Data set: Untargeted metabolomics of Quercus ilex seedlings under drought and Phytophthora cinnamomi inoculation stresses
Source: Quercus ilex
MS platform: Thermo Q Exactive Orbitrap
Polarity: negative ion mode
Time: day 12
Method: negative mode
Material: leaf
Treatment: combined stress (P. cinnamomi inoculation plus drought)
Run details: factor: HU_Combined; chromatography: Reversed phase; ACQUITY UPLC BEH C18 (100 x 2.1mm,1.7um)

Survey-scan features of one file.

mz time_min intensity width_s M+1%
197.9631 7.07 8.9e5 25 -
445.2442 7.08 7.2e6 3 25
497.1662 7.08 4.3e6 3 23
513.2314 7.08 2.9e6 3 24
583.1663 7.08 1.6e6 3 26
559.2183 7.08 9.9e5 3 37
273.0767 7.08 8.7e5 3 -
431.1919 7.08 3.1e6 3 19
529.1688 7.08 2.0e6 3 26
485.1664 7.08 9.9e5 4 30
467.1687 7.08 9.9e5 3 28
545.1850 7.09 7.1e6 3 25
113.9887 7.10 8.5e6 5 -
643.1661 7.10 1.2e6 3 40
493.2291 7.10 9.3e5 3 22
531.2232 7.10 8.8e5 3 33
597.2547 7.10 8.4e5 3 27
465.1765 7.10 1.1e6 7 27
593.1298 7.11 4.0e6 3 35
243.1600 7.11 2.0e6 6 15
603.2656 7.11 1.4e6 3 33
569.2027 7.12 2.0e6 3 35
452.1674 7.12 1.8e6 3 23
455.2133 7.12 1.4e6 3 31
613.2862 7.12 1.0e6 3 40
575.2705 7.12 9.7e5 4 -
619.2604 7.12 1.9e6 5 33
511.2178 7.12 1.6e6 8 29
236.0961 7.12 1.3e6 3 -
373.1501 7.13 8.4e6 3 19
441.1376 7.13 3.0e6 3 22
195.0660 7.13 9.9e5 3 -
659.2706 7.13 6.2e6 3 37
567.3382 7.13 4.4e6 3 32
635.3258 7.13 1.6e6 3 36
795.2864 7.13 1.5e6 3 49
529.2650 7.13 1.0e6 4 28
543.2078 7.14 4.2e6 3 28
573.2185 7.14 3.3e6 3 25
611.1951 7.14 1.6e6 3 27
481.2288 7.14 1.5e6 5 20
809.3025 7.14 1.2e6 3 43
675.3590 7.15 1.9e6 3 38
627.2653 7.15 1.4e6 9 33
537.2186 7.15 1.2e6 3 29
445.2075 7.15 1.9e6 3 26
419.2286 7.15 1.5e6 3 26
523.2389 7.15 1.0e6 3 28
487.2162 7.15 7.8e5 3 24
503.2135 7.16 5.2e6 3 26
575.1952 7.16 3.7e6 3 28
505.1927 7.16 1.5e6 3 -
201.1131 7.16 1.3e6 3 -
573.1811 7.16 7.9e5 3 -
559.2003 7.16 5.3e6 4 24
571.2001 7.16 1.6e6 3 24
619.3332 7.16 1.5e6 3 39
543.1846 7.16 1.3e6 5 22
489.1968 7.16 7.3e5 3 33
603.1904 7.17 3.4e6 3 26
587.1742 7.17 8.6e5 3 29
113.9887 7.18 8.2e6 5 -
589.2497 7.18 3.2e6 6 33
477.2339 7.18 2.6e6 8 28
615.2443 7.18 2.0e6 3 39
463.2552 7.19 1.2e6 4 22
461.2393 7.20 1.8e6 4 24
223.1338 7.20 1.6e6 3 14
545.2228 7.20 1.9e6 3 28
529.2270 7.20 9.6e5 5 28
495.2453 7.21 1.7e6 3 29
195.0661 7.21 1.2e6 3 -
575.2322 7.21 7.9e5 3 25
563.2325 7.21 7.7e5 3 24
112.9816 7.21 2.8e6 15 -
525.2337 7.21 2.5e6 3 33
601.2286 7.21 2.0e6 5 -
555.2234 7.21 1.4e6 3 39
589.2122 7.21 1.4e6 3 26
611.2705 7.21 1.3e6 3 37
531.1139 7.21 9.1e5 5 -
767.2709 7.21 7.5e5 3 41
603.2654 7.21 7.5e5 3 33
521.2235 7.22 5.3e6 3 29
629.1865 7.22 4.3e6 3 38
475.2182 7.22 1.1e6 3 26
533.2600 7.22 7.9e5 3 23
615.2653 7.23 8.8e5 3 32
595.2393 7.23 2.2e6 3 35
499.1821 7.23 1.7e6 3 20
505.2292 7.23 1.5e6 3 25
441.1915 7.23 1.3e6 3 28
241.1445 7.23 1.2e6 3 16
725.2235 7.23 9.7e5 3 53
657.2372 7.23 9.6e5 6 -
602.2318 7.23 7.6e5 5 -
537.2340 7.23 7.4e5 3 31
407.3012 7.24 3.0e6 3 19
562.2196 7.24 1.5e6 3 -
567.2434 7.24 7.6e5 3 28
545.2003 7.25 1.3e6 4 23
226.9274 7.25 7.6e5 19 -
561.2162 7.25 5.3e6 4 -
117.9286 7.25 2.3e6 35 -
565.2493 7.25 1.9e6 3 33
599.2340 7.25 1.1e6 3 30
593.1299 7.26 4.5e6 3 34
451.1972 7.26 1.0e6 3 22
707.1223 7.26 8.0e5 3 40
593.2811 7.26 7.3e5 3 34
445.2442 7.27 4.2e6 3 24
491.2839 7.27 2.9e6 5 26
423.2963 7.27 2.8e6 3 22
513.2313 7.27 1.3e6 4 28
266.9188 7.27 9.9e5 17 -
483.1848 7.27 8.7e5 4 -
415.1972 7.27 8.5e5 3 26
520.9096 7.28 2.7e6 18 10
254.9263 7.28 1.2e6 19 -
389.1815 7.28 9.1e5 3 19
232.9443 7.28 1.8e6 19 -
216.9283 7.28 1.0e6 18 -
515.2127 7.28 8.6e5 3 34
373.1501 7.29 4.9e6 3 18
257.0819 7.29 6.7e6 3 17
371.0745 7.29 6.3e6 3 20
113.5557 7.29 7.9e5 2 -
112.4192 7.29 7.9e5 3 -
441.1377 7.30 1.0e6 4 -
489.2680 7.30 2.1e6 3 23
507.2425 7.30 1.0e6 3 -
651.1350 7.30 8.1e5 3 -
625.2862 7.31 6.0e6 3 37
633.2582 7.31 1.6e6 3 25
561.2913 7.31 1.1e6 17 30
663.2632 7.31 2.1e6 3 35
551.2700 7.31 9.9e5 4 35
113.9887 7.32 8.2e6 3 -
167.1079 7.32 1.2e6 3 -
637.1653 7.32 8.7e5 3 -
606.1241 7.32 7.9e5 4 -
89.0243 7.32 1.8e6 24 -
339.0928 7.32 9.4e5 3 -
461.2027 7.33 4.4e6 3 27
579.1381 7.33 3.0e6 3 33
969.4181 7.33 2.5e6 3 54
505.2081 7.33 1.3e6 3 28
611.2703 7.33 1.0e6 3 40
593.1539 7.33 5.9e6 3 34
643.1829 7.33 3.6e6 4 28
524.1982 7.33 2.4e6 3 26
627.1664 7.33 2.0e6 4 35
573.1850 7.33 1.0e6 3 32
126.8042 7.33 9.6e5 3 -
293.0876 7.33 7.8e5 3 -
113.5565 7.34 8.6e5 3 -
565.1662 7.34 7.7e5 3 -
243.1599 7.34 3.3e6 3 16
407.3013 7.35 1.7e6 3 -
493.2173 7.35 9.2e5 3 -
531.2419 7.35 1.2e6 4 27
551.2136 7.35 8.2e5 6 35
463.2548 7.36 1.4e6 3 20
577.1603 7.36 1.1e6 5 41
185.1182 7.36 8.8e5 3 -
469.2289 7.36 7.6e5 3 28
445.2072 7.36 3.3e6 4 25
597.2914 7.36 2.6e6 3 31
333.1374 7.36 1.5e6 3 16
475.2182 7.36 7.9e5 3 36
389.1814 7.36 7.4e5 4 23
543.1846 7.37 1.9e6 4 27
535.2756 7.38 1.3e6 4 27
223.0975 7.38 9.1e5 3 -
130.9440 7.38 7.9e6 4 -
481.1851 7.38 1.0e6 5 35
489.2343 7.38 9.9e5 4 32
635.3258 7.39 1.2e6 8 32
599.2129 7.39 9.3e5 3 31
535.2018 7.39 1.1e6 3 28
565.2494 7.39 8.9e5 3 23
633.2582 7.40 1.3e6 3 -
113.5564 7.40 8.3e5 4 -
239.0772 7.41 7.6e5 168 -
461.2028 7.41 5.3e6 3 25
579.1746 7.41 3.4e6 3 31
613.2861 7.41 9.8e5 3 39
447.2223 7.42 6.2e6 3 25
545.2002 7.42 4.5e6 3 21
593.1538 7.42 3.8e6 3 35
293.0877 7.42 2.2e6 3 12
510.2171 7.42 2.0e6 3 -
629.2049 7.42 1.2e6 3 24
495.1873 7.42 7.7e5 3 28
569.3539 7.42 3.0e6 7 -
483.2002 7.42 2.4e6 4 25
489.2681 7.42 2.0e6 3 28
565.1600 7.42 1.0e6 3 28
421.2806 7.43 1.3e6 3 25
613.1879 7.43 7.7e5 4 35
647.3282 7.43 2.9e6 2 35
441.1377 7.43 1.9e6 3 22
291.1213 7.43 1.3e6 3 18
255.1600 7.43 1.2e6 3 15
643.2769 7.43 9.7e5 3 46
373.1500 7.44 4.9e6 3 19
617.3174 7.44 1.8e6 7 30
581.2601 7.44 1.4e6 3 36
633.3488 7.44 3.2e6 2 35
513.2313 7.45 1.6e6 3 29
101.0243 7.45 1.1e6 160 -
113.9887 7.45 8.4e6 9 -
445.2441 7.45 4.3e6 3 26
551.2496 7.45 3.1e6 3 31
113.0243 7.45 1.3e6 29 -
389.0805 7.45 1.1e6 3 14
321.0928 7.46 6.7e6 3 14
611.3069 7.46 2.2e6 3 36
305.0769 7.46 1.9e6 3 10
537.2340 7.46 1.7e6 3 30
283.0951 7.46 1.6e6 3 11
565.2493 7.46 1.5e6 3 29
393.2257 7.46 1.3e6 2 23
315.0761 7.46 1.2e6 3 -
597.2915 7.46 1.1e6 4 -
411.0694 7.46 1.4e6 3 21
637.3415 7.46 1.3e6 8 -
509.2392 7.46 9.0e5 3 32
655.3332 7.47 4.1e6 3 40
509.2232 7.47 9.7e5 3 25
570.3574 7.47 9.3e5 9 -
297.0765 7.47 8.5e5 3 -
639.2444 7.48 8.3e5 3 46
507.2234 7.48 8.1e5 3 36
91.0036 7.48 5.3e6 6 -
593.1299 7.48 1.1e6 3 32
559.2756 7.50 3.1e6 4 32
531.2437 7.51 1.0e6 4 30
627.2640 7.52 9.0e5 3 37
577.2863 7.52 4.8e6 4 32
267.1236 7.52 2.2e6 3 15
645.2738 7.52 1.3e6 3 32
547.2392 7.53 1.8e6 3 33
459.2235 7.53 1.7e6 3 25
479.1557 7.53 1.4e6 4 27
539.2495 7.53 1.2e6 4 32
611.3070 7.54 2.1e6 3 34
112.4189 7.54 7.4e5 3 -
589.2110 7.54 2.6e6 4 25
795.2866 7.54 1.6e6 5 49
113.5566 7.54 7.6e5 5 -
405.2856 7.55 7.2e6 3 24
567.2430 7.55 1.2e6 3 28
475.2892 7.55 7.6e5 4 28
505.2291 7.55 2.4e6 3 27
473.2731 7.55 2.2e6 3 26
749.1334 7.56 2.2e6 3 41
613.1921 7.56 4.0e6 3 34
225.1131 7.56 2.0e6 3 15
501.1614 7.56 1.2e6 3 25
755.1614 7.56 9.8e5 3 37
561.2162 7.57 5.7e6 4 27
569.3541 7.57 2.4e6 5 29
667.2219 7.57 1.4e6 3 37
443.2285 7.57 9.2e5 5 30
637.3418 7.57 8.1e5 5 -
483.2006 7.57 7.5e5 4 -
545.2004 7.58 1.2e6 4 28
479.2133 7.58 1.2e6 3 31
112.9818 7.59 2.8e6 6 -
617.3175 7.60 1.6e6 4 31
483.2234 7.60 9.4e5 3 -
267.1237 7.61 3.8e6 3 15
469.2288 7.62 1.5e6 3 22
445.2442 7.62 2.3e6 7 26
461.2029 7.62 1.9e6 4 22
507.2441 7.64 3.6e6 3 27
223.0976 7.64 7.7e5 3 -
112.9817 7.64 2.8e6 7 -
509.1659 7.64 8.5e5 3 -
443.1533 7.65 3.8e6 3 21
537.2179 7.65 1.6e6 3 27
509.2234 7.65 5.7e6 3 25
577.2109 7.65 1.3e6 3 28
637.2112 7.66 2.5e6 3 32
443.2285 7.66 8.8e5 7 -
463.2552 7.66 7.5e5 6 29
563.2346 7.67 1.3e6 3 -
461.2392 7.68 1.5e6 6 26
577.2862 7.69 2.3e6 6 30
613.1914 7.69 8.9e5 4 44
91.0036 7.70 5.7e6 60 -
635.3271 7.70 7.7e5 3 38
561.2160 7.71 4.3e6 3 27
567.3383 7.71 2.1e6 3 34
209.0817 7.71 1.1e6 4 16
523.2391 7.71 9.9e5 3 30
521.3323 7.71 9.6e5 3 31
447.2228 7.71 1.6e6 5 26
545.2003 7.71 1.1e6 4 -
537.2912 7.73 8.0e5 3 33
477.1764 7.73 7.8e5 3 25
503.2500 7.73 7.6e5 4 29
780.0442 7.73 7.3e5 3 -
405.2856 7.74 5.4e6 4 25
473.2731 7.74 3.9e6 4 22
495.1872 7.74 2.6e6 4 27
101.9337 7.74 2.3e6 46 -
491.2317 7.74 1.0e6 4 37
435.2240 7.74 8.7e5 3 -
315.1812 7.74 8.2e5 3 -
337.1631 7.75 2.0e6 3 16
799.1879 7.75 7.9e5 4 49
405.1504 7.75 7.5e5 3 15
607.2031 7.76 3.8e6 3 36
112.9816 7.76 2.8e6 9 -
561.1971 7.76 2.6e6 3 31
89.0244 7.76 1.5e6 8 -
173.1182 7.76 1.5e6 3 9
445.2442 7.77 8.2e6 3 26
520.9096 7.77 4.9e6 75 -
361.1866 7.77 3.3e6 3 18
549.2549 7.77 2.6e6 6 28
675.1902 7.77 1.0e6 3 32
615.3019 7.78 4.5e6 3 34
569.2236 7.79 5.9e6 4 29
637.2114 7.79 1.2e6 5 -
215.1287 7.79 1.1e6 3 17
569.2022 7.80 1.9e6 3 32
461.2392 7.80 1.6e6 3 27
727.2581 7.80 9.5e5 3 43
513.2324 7.80 1.8e6 5 26
597.2916 7.80 1.4e6 4 37
435.2239 7.81 7.3e5 3 -
469.2289 7.82 1.6e6 3 27
601.3228 7.82 2.6e6 3 29
627.2632 7.83 5.4e6 3 29
631.2033 7.83 1.2e6 3 37
695.2504 7.83 9.2e5 3 37
166.9936 7.83 5.8e6 92 -
611.2471 7.83 1.8e6 3 29
567.3382 7.84 1.6e6 4 35
248.9737 7.84 7.5e5 83 -
739.1665 7.84 4.6e6 3 43
493.2079 7.84 1.7e6 3 31
78.9590 7.86 2.1e6 3 -
477.1765 7.86 1.2e6 4 28
101.9337 7.87 2.4e6 2 -
405.2855 7.88 3.3e6 6 -
507.2440 7.88 1.8e6 3 28
601.2289 7.88 1.4e6 3 36
495.1871 7.88 1.3e6 3 28
555.2231 7.89 2.8e6 4 37
117.9286 7.89 2.7e6 39 -
144.9233 7.89 2.3e6 31 -
615.2444 7.90 2.8e6 3 32
517.2285 7.91 2.0e6 3 27
481.2288 7.91 1.7e6 3 25
78.9590 7.92 2.3e6 7 -
791.1439 7.92 1.3e6 3 48
521.2233 7.92 9.1e5 3 32
131.9442 7.92 1.3e6 31 -
445.2441 7.93 7.5e6 3 23
677.1506 7.93 3.2e6 3 40
571.2756 7.93 9.9e5 3 29
513.2312 7.93 1.0e6 3 26
477.2340 7.94 1.4e6 3 22
475.2886 7.94 5.9e6 4 24
577.2861 7.94 4.0e6 4 28
479.1557 7.94 1.1e6 3 31
563.3068 7.94 7.8e5 3 38
493.2473 7.95 1.4e6 4 35
557.2597 7.95 1.1e6 3 34
481.2078 7.95 1.3e6 3 20
853.1596 7.95 8.4e5 3 45
739.1663 7.96 4.4e6 3 43
691.2966 7.97 1.3e6 3 36
565.1898 7.97 1.1e6 3 31
519.1849 7.97 1.2e6 3 33
305.0816 7.99 8.3e5 3 27
193.0868 7.99 2.0e6 3 15
483.2445 8.00 1.0e6 3 23
117.9286 8.00 2.8e6 14 -
443.2284 8.00 7.4e5 5 23
144.9233 8.01 2.1e6 4 -
249.1105 8.01 1.1e6 3 15
227.1288 8.01 6.0e6 3 14
110.9757 8.02 4.5e6 76 -
551.3434 8.02 7.8e5 4 31
511.2543 8.03 1.3e6 5 31
549.2548 8.03 1.3e6 8 29
327.2174 8.04 7.9e6 3 21
601.3226 8.04 3.2e6 8 35
395.2047 8.04 1.2e6 3 22
310.1634 8.04 9.9e5 3 -
443.1920 8.04 9.3e5 3 23
475.2887 8.04 2.8e6 3 29
89.0243 8.04 1.4e6 4 -
407.3012 8.05 7.6e6 4 23
131.9442 8.06 1.4e6 23 -
